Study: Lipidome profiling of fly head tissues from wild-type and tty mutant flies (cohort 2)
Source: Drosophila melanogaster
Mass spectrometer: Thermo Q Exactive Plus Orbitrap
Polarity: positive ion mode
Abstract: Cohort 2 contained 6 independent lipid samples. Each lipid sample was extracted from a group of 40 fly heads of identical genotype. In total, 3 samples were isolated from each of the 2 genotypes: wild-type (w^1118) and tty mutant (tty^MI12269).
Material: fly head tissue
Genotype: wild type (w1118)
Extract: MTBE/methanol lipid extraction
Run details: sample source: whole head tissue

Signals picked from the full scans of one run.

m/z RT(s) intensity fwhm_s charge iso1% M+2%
881.682 966 1.8e5 6 - - -
819.992 966 1.7e5 9 - - -
803.712 967 3.4e5 12 - - -
825.754 967 2.7e5 9 - - -
907.696 968 3.3e5 12 - - -
850.765 968 8.1e5 10 - - -
841.668 968 4.5e5 8 - - -
563.502 968 1.6e5 8 - - -
478.388 968 1.5e5 7 - - -
811.747 970 1.1e6 9 - - -
894.587 970 1.7e5 8 - - -
728.559 970 1.4e5 5 - - -
911.718 970 1.4e5 4 - - -
510.399 970 1.3e5 4 - - -
813.693 971 8.9e5 10 - - -
573.487 971 2.3e5 8 - - -
752.675 971 2.0e5 19 - - -
368.264 971 1.7e5 8 - - -
714.651 971 1.6e5 7 - - -
838.766 971 1.7e5 6 - - -
744.553 972 2.6e5 25 - - -
867.683 972 2.1e5 10 - - -
566.911 972 1.3e5 10 - - -
379.335 972 8.8e5 8 1 33 -
463.345 972 8.4e5 100 - - -
814.696 972 5.0e5 9 1 41 -
685.616 972 2.0e5 7 - - -
816.706 972 2.0e5 6 - - -
719.690 972 1.9e5 9 - - -
758.569 972 1.7e5 7 - - -
445.277 973 1.3e5 6 - - -
877.724 973 1.1e6 7 1 57 -
839.708 973 1.0e6 7 1 69 19
431.261 973 2.6e5 11 - - -
367.335 973 2.4e5 12 - - -
901.802 973 2.2e5 6 - - -
866.728 973 2.1e5 5 - - -
736.644 973 1.8e5 4 - - -
868.684 973 1.7e5 5 - - -
801.694 974 5.2e5 5 - - -
885.772 974 3.1e5 7 - - -
842.668 974 2.4e5 4 - - -
764.747 974 2.2e5 5 - - -
716.522 974 1.8e5 6 - - -
837.519 974 1.5e5 8 - - -
432.331 974 1.3e5 5 - - -
315.122 974 1.3e5 7 - - -
899.875 975 6.7e5 8 1 66 -
884.769 975 3.6e5 10 - - -
802.697 975 2.4e5 8 - - -
865.724 975 2.4e5 10 - - -
914.894 976 4.4e5 10 - - -
828.791 976 3.7e5 11 - - -
843.682 976 3.1e5 10 1 76 -
549.451 976 1.4e5 3 - - -
551.493 976 1.4e5 8 - - -
947.774 976 1.3e5 9 - - -
852.762 976 1.3e5 3 - - -
922.617 976 1.8e5 16 - - -
900.794 977 3.9e5 9 - - -
882.838 977 3.9e5 11 - - -
909.711 977 3.0e5 7 - - -
823.501 977 2.1e5 12 - - -
832.806 977 1.8e5 12 - - -
731.577 977 1.3e5 5 - - -
551.503 977 2.1e5 13 - - -
822.005 977 1.9e5 7 - - -
472.435 978 2.8e5 22 - - -
577.518 979 1.1e6 14 - - -
831.803 979 1.0e6 9 - - -
913.891 979 6.3e5 11 - - -
523.471 979 5.1e5 11 - - -
915.898 979 1.8e5 9 - - -
878.779 979 1.5e5 5 - - -
758.568 979 1.5e5 7 - - -
374.326 979 1.3e5 3 - - -
684.202 980 1.5e5 5 - - -
921.614 981 3.9e5 12 - - -
805.727 981 3.7e5 10 - - -
500.370 981 3.0e5 17 - - -
853.784 981 2.3e5 11 - - -
579.525 981 1.8e5 13 - - -
594.943 981 1.5e5 20 - - -
831.742 982 3.4e5 10 - - -
575.503 982 7.9e5 15 - - -
870.702 982 2.8e5 6 - - -
313.273 983 1.4e5 21 - - -
812.760 984 2.9e5 17 - - -
847.986 984 1.6e5 12 - - -
849.552 985 1.4e5 13 - - -
711.632 986 1.8e5 11 - - -
910.716 986 1.3e5 7 - - -
510.400 986 1.5e5 11 - - -
869.697 987 4.2e5 16 - - -
684.202 987 1.4e5 6 - - -
839.778 988 9.5e5 11 1 20 -
811.758 988 7.6e5 12 - - -
985.897 988 3.2e5 8 - - -
913.733 988 2.2e5 16 1 77 -
816.707 988 1.7e5 15 - - -
868.821 988 1.3e5 4 - - -
403.231 988 1.3e5 7 - - -
416.242 989 1.5e5 23 - - -
887.788 989 1.2e6 13 - - -
878.797 989 4.0e5 6 - - -
764.748 989 1.5e5 9 - - -
598.452 989 1.5e5 188 1 56 -
961.743 989 1.3e5 9 - - -
970.878 990 7.2e5 9 - - -
780.743 990 2.8e5 9 - - -
450.332 990 2.7e5 3 - - -
895.713 990 2.3e5 8 1 67 -
912.801 990 1.7e5 10 - - -
716.522 990 1.5e5 21 - - -
430.258 991 7.8e5 171 - - -
984.894 991 3.2e5 11 - - -
747.722 991 2.7e5 9 1 63 -
865.552 991 1.9e5 3 - - -
928.832 991 1.8e5 7 - - -
445.277 991 1.3e5 23 - - -
867.740 991 1.1e6 8 - - -
841.725 991 9.5e5 10 1 65 19
369.342 991 1.7e5 6 - - -
851.708 991 1.5e5 3 - - -
758.569 991 1.3e5 6 - - -
742.537 991 1.3e5 15 - - -
971.881 992 4.2e5 11 - - -
905.756 992 3.9e5 9 1 71 -
935.727 992 3.0e5 15 1 60 -
662.586 992 2.9e5 6 - - -
781.747 992 2.4e5 5 - - -
643.542 992 1.7e5 9 1 52 -
736.644 992 1.6e5 7 - - -
601.518 992 1.6e5 5 - - -
894.759 992 1.5e5 5 - - -
685.616 992 1.5e5 19 - - -
714.651 992 1.5e5 7 - - -
804.707 992 1.5e5 9 - - -
638.586 992 3.4e5 8 1 49 -
798.666 992 1.4e5 5 - - -
868.743 993 6.2e5 8 1 46 -
754.691 993 1.8e5 20 - - -
806.759 993 6.7e5 9 1 54 15
832.775 993 4.6e5 12 - - -
655.542 993 3.3e5 6 1 45 -
621.560 993 2.7e5 8 - - -
622.563 993 2.4e5 4 - - -
663.590 993 1.7e5 7 - - -
797.662 993 1.5e5 8 - - -
938.745 994 1.6e5 16 - - -
770.714 994 1.5e5 8 - - -
778.691 994 1.5e5 33 - - -
826.777 995 1.2e6 9 1 22 -
444.274 995 4.1e5 68 - - -
896.853 995 2.1e5 5 - - -
910.869 995 1.9e5 8 - - -
642.478 995 1.7e5 11 - - -
871.713 996 4.3e5 9 - - -
664.602 996 4.2e5 19 1 44 -
633.560 996 3.0e5 8 1 43 -
949.646 996 2.9e5 13 - - -
554.426 996 1.4e5 327 - - -
551.503 996 3.1e5 10 1 45 -
924.875 996 1.9e5 11 - - -
464.348 996 1.5e5 24 - - -
916.751 996 1.3e5 4 - - -
647.575 997 1.8e5 6 - - -
937.887 998 6.7e5 10 1 21 -
578.522 998 6.0e5 12 - - -
833.779 998 2.9e5 9 - - -
872.716 998 2.3e5 10 - - -
907.815 998 1.6e5 3 - - -
950.650 999 2.0e5 5 - - -
833.759 999 1.7e5 11 - - -
377.320 1000 1.1e6 15 1 29 -
963.903 1000 7.2e5 9 - - -
677.605 1000 6.3e5 12 - - -
458.420 1000 4.3e5 139 - - -
604.537 1000 2.2e5 5 - - -
964.762 1000 1.9e5 15 - - -
792.780 1000 1.8e5 12 - - -
950.893 1000 1.7e5 6 - - -
686.504 1000 1.5e5 41 - - -
676.602 1002 1.2e6 11 - - -
898.733 1002 3.3e5 17 - - -
858.788 1002 2.3e5 8 1 69 -
964.906 1002 1.7e5 7 - - -
678.608 1002 1.6e5 6 - - -
973.897 1002 7.7e5 12 - - -
941.763 1002 2.5e5 10 - - -
579.525 1002 1.4e5 10 - - -
839.789 1003 4.8e5 14 1 45 -
937.744 1003 2.2e5 15 - - -
492.404 1003 1.9e5 111 - - -
859.774 1003 1.6e5 4 - - -
972.894 1004 1.1e6 13 - - -
636.579 1004 1.6e5 14 - - -
907.814 1004 1.6e5 10 - - -
894.758 1004 1.4e5 15 - - -
906.810 1004 1.3e5 16 - - -
986.910 1005 6.4e5 11 1 73 35
897.729 1005 5.8e5 15 - - -
914.816 1005 5.8e5 13 - - -
603.534 1005 3.2e5 12 - - -
942.766 1005 1.8e5 14 - - -
533.884 1006 1.7e5 351 - - -
963.757 1006 2.8e5 13 - - -
893.754 1006 1.7e5 24 - - -
635.576 1007 3.8e5 14 - - -
915.819 1007 3.4e5 13 - - -
907.771 1008 7.4e5 14 1 67 -
365.320 1008 2.0e5 13 1 33 -
775.753 1008 2.5e5 14 1 69 -
653.605 1008 2.1e5 13 - - -
808.774 1009 1.0e6 11 - - -
869.756 1009 8.5e5 12 1 64 22
657.557 1009 2.4e5 12 1 60 -
397.382 1010 2.0e5 12 - - -
728.558 1010 1.5e5 8 - - -
652.602 1010 5.2e5 16 - - -
809.778 1011 6.2e5 10 1 31 -
928.832 1011 3.2e5 11 1 69 -
918.882 1011 1.7e5 13 - - -
813.730 1011 1.5e5 9 - - -
905.869 1011 1.8e5 9 - - -
563.539 1011 1.7e5 11 1 51 -
827.710 1013 4.8e5 49 1 60 -
797.740 1013 1.7e5 8 - - -
895.771 1013 7.2e5 10 1 61 -
839.746 1013 3.8e5 10 - - -
800.681 1013 2.6e5 28 - - -
797.662 1013 2.5e5 32 - - -
309.203 1014 1.3e5 28 - - -
672.576 1015 1.2e6 11 1 22 6
449.330 1015 1.2e6 178 - - -
799.678 1015 4.2e5 27 - - -
904.866 1015 3.1e5 9 - - -
366.264 1015 3.0e5 343 - - -
826.697 1015 2.6e5 33 - - -
851.709 1015 2.4e5 30 - - -
840.749 1015 2.1e5 8 - - -
921.787 1015 1.6e5 9 - - -
832.738 1015 1.4e5 19 - - -
919.885 1015 1.4e5 11 - - -
823.678 1015 1.3e5 27 - - -
865.761 1015 3.0e5 11 1 56 -
694.649 1015 2.2e5 8 - - -
930.883 1015 2.2e5 10 1 72 -
668.624 1016 6.6e5 11 - - -
304.248 1016 4.5e5 336 - - -
861.809 1016 1.2e6 12 1 31 6
369.342 1016 1.1e6 11 1 10 -
825.693 1016 5.0e5 34 - - -
651.598 1016 3.3e5 11 - - -
431.262 1016 2.3e5 109 - - -
771.647 1016 2.0e5 29 - - -
750.557 1016 1.9e5 12 - - -
380.279 1016 1.7e5 102 - - -
395.367 1017 3.2e5 12 - - -
944.899 1017 1.3e5 11 - - -
432.332 1018 1.4e5 313 - - -
854.808 1018 3.9e5 11 - - -
364.233 1018 3.8e5 136 - - -
899.745 1018 3.3e5 11 1 46 -
685.578 1018 3.3e5 8 - - -
964.916 1018 3.1e5 11 - - -
908.854 1018 2.1e5 10 1 31 -
852.713 1018 1.6e5 25 - - -
310.260 1018 1.5e5 10 - - -
797.741 1018 1.5e5 13 - - -
515.424 1018 1.4e5 10 1 51 -
669.628 1018 1.3e5 9 - - -
392.287 1019 1.5e5 312 - - -
707.652 1020 2.9e5 12 - - -
699.547 1020 2.1e5 13 1 45 -
886.821 1020 6.2e5 12 1 64 -
988.926 1020 4.8e5 16 - - -
309.257 1020 4.6e5 10 - - -
977.677 1020 2.9e5 10 - - -
942.847 1020 2.1e5 12 - - -
882.828 1020 1.7e5 12 - - -
849.808 1020 1.3e5 11 - - -
909.787 1022 1.2e6 12 - - -
974.910 1022 8.0e5 12 1 69 28
343.154 1022 4.2e5 331 - - -
989.929 1022 3.8e5 16 - - -
690.617 1022 1.9e5 12 1 58 -
925.761 1022 1.4e5 10 1 84 -
706.649 1022 5.4e5 12 - - -
911.793 1022 3.2e5 10 1 20 -
765.576 1022 3.1e5 10 1 49 -
520.436 1022 2.7e5 77 - - -
810.754 1022 1.4e5 11 - - -
943.851 1022 1.4e5 11 - - -
978.680 1022 1.3e5 13 - - -
848.805 1023 2.2e5 9 - - -
910.790 1024 7.9e5 12 - - -
659.573 1025 1.3e5 10 - - -
383.366 1025 7.6e5 12 1 33 -
866.817 1025 3.0e5 12 - - -
402.227 1025 2.9e5 95 - - -
654.618 1025 2.0e5 10 - - -
936.806 1025 1.6e5 12 1 33 -
534.451 1025 1.6e5 100 - - -
1000.926 1025 1.5e5 11 - - -
935.803 1027 2.2e5 12 - - -
895.841 1027 1.6e5 11 - - -
388.342 1028 1.9e5 293 - - -
879.740 1028 1.8e5 25 - - -
897.787 1029 3.7e5 11 - - -
956.863 1029 3.1e5 13 1 77 -
838.812 1029 2.7e5 9 - - -
434.311 1029 2.7e5 325 - - -
842.764 1029 1.6e5 10 - - -
906.882 1030 2.0e5 9 1 62 -
398.386 1031 4.6e5 12 1 16 -
854.728 1031 4.0e5 36 - - -
708.665 1031 2.9e5 12 - - -
841.761 1031 2.7e5 10 - - -
898.790 1031 2.4e5 10 - - -
311.273 1031 2.0e5 11 - - -
692.633 1031 1.7e5 18 1 48 -
767.592 1032 1.3e5 9 - - -
687.595 1032 4.4e5 11 - - -
923.803 1032 3.6e5 11 1 78 -
701.562 1032 2.0e5 10 - - -
709.668 1033 1.7e5 11 1 31 -
591.571 1034 1.5e5 12 - - -
867.776 1034 6.8e5 11 - - -
668.634 1034 3.2e5 10 1 58 -
869.783 1034 1.3e5 9 - - -
868.780 1036 4.0e5 11 - - -
932.898 1036 3.6e5 9 1 67 18
945.866 1036 5.7e5 13 - - -
419.315 1036 4.6e5 316 1 34 -
371.315 1036 4.5e5 320 - - -
313.288 1036 2.1e5 13 1 31 -
478.389 1036 2.1e5 324 - - -
486.355 1036 2.0e5 336 - - -
946.914 1036 1.8e5 11 1 84 -
949.818 1036 1.4e5 9 1 60 -
865.831 1036 1.4e5 11 - - -
447.346 1037 1.5e5 298 - - -
889.840 1038 1.2e6 12 1 36 9
682.639 1038 1.1e6 20 1 18 -
944.863 1038 7.9e5 13 - - -
893.792 1038 3.9e5 11 1 60 -
881.835 1038 3.8e5 10 1 34 -
658.650 1038 1.9e5 11 - - -
958.914 1038 1.6e5 9 - - -
372.361 1038 2.7e5 12 - - -
332.149 1038 1.9e5 314 - - -
696.655 1038 1.3e5 10 - - -
372.318 1039 1.4e5 310 - - -
703.708 1040 7.9e5 15 1 59 17
976.925 1040 5.0e5 9 - - -
696.606 1040 4.0e5 13 1 47 -
991.945 1040 2.0e5 9 1 50 -
915.856 1040 1.9e5 13 - - -
386.377 1040 1.8e5 10 - - -
913.809 1040 1.7e5 11 - - -
800.699 1040 1.7e5 11 - - -
762.635 1040 1.7e5 12 - - -
694.649 1041 1.1e6 12 1 54 -
1002.941 1041 3.5e5 11 - - -
506.420 1041 3.4e5 318 1 40 -
1026.994 1041 2.8e5 10 1 84 31
935.878 1041 2.2e5 15 - - -
371.366 1041 1.3e5 11 1 40 -
564.988 1041 1.3e5 9 - - -
360.180 1042 2.5e5 322 1 31 -
914.852 1042 2.5e5 14 - - -
911.802 1042 6.9e5 12 1 66 -
938.822 1042 4.3e5 11 - - -
977.929 1042 3.4e5 9 1 35 -
990.941 1042 3.0e5 9 - - -
909.857 1042 2.7e5 10 - - -
699.604 1042 2.7e5 15 - - -
1003.945 1042 2.3e5 11 - - -
1016.957 1042 1.9e5 8 1 62 21
689.692 1044 1.3e5 12 - - -
700.607 1044 1.5e5 15 1 32 -
459.423 1044 1.4e5 49 - - -
1028.957 1044 1.3e5 12 1 61 -
937.818 1046 5.2e5 13 - - -
876.836 1046 1.4e5 13 - - -
963.834 1046 2.3e5 12 1 67 -
315.122 1046 2.0e5 311 - - -
548.503 1046 1.4e5 303 - - -
430.888 1050 1.6e5 313 - - -
984.894 1051 3.3e5 12 1 71 -
922.870 1051 1.6e5 10 1 23 -
920.863 1053 7.1e5 12 1 65 -
665.623 1053 5.7e5 11 1 52 15
866.843 1053 1.9e5 11 - - -
925.819 1053 1.3e5 11 1 77 -
864.837 1054 9.1e5 11 - - -
703.578 1054 1.5e5 9 - - -
865.840 1055 6.0e5 11 - - -
869.792 1055 2.6e5 11 1 57 -
